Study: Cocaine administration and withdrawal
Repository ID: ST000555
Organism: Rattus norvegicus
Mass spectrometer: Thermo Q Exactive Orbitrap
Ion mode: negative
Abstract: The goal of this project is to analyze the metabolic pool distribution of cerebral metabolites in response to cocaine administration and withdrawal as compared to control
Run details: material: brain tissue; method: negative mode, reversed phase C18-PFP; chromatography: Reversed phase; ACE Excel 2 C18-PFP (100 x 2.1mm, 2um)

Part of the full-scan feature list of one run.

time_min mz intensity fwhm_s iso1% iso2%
5.38 425.3 2.5e4 3 - -
5.38 773.5 2.2e4 4 - -
5.38 939.1 2.1e4 3 - -
5.38 439.4 1.6e4 4 - -
5.38 203.2 1.2e4 3 - -
5.39 625.4 4.2e4 2 - -
5.39 890.6 3.1e4 2 - -
5.39 939.9 3.0e4 6 - -
5.39 424.3 2.8e4 2 - -
5.39 906.8 2.5e4 4 - -
5.39 891.9 1.9e4 5 - -
5.40 623.4 4.3e4 2 - -
5.40 868.6 3.5e4 2 - -
5.40 919.7 3.2e4 2 - -
5.40 725.1 2.5e4 3 - -
5.40 360.4 1.7e4 2 - -
5.40 765.7 3.5e4 2 - -
5.40 157.2 3.1e4 6 - -
5.40 600.1 2.2e4 2 - -
5.41 698.5 3.9e4 2 - -
5.41 845.9 3.5e4 2 - -
5.41 663.0 3.3e4 3 - -
5.41 478.8 2.5e4 3 - -
5.41 756.6 2.5e4 2 - -
5.42 317.3 4.0e4 2 - -
5.42 484.4 3.7e4 3 - -
5.42 902.3 3.2e4 3 - -
5.42 897.6 2.3e4 3 - -
5.42 901.3 2.7e4 2 - -
5.42 352.2 2.6e4 4 - -
5.43 844.6 4.2e4 3 - -
5.43 588.1 4.2e4 1 - -
5.43 702.2 3.3e4 3 - -
5.43 792.5 2.0e4 3 - -
5.43 84.9 1.7e4 3 - -
5.44 417.1 3.8e4 3 - -
5.44 129.0 2.6e4 2 - -
5.44 699.6 1.8e4 3 - -
5.44 646.8 3.6e4 4 - -
5.44 389.2 3.5e4 3 - -
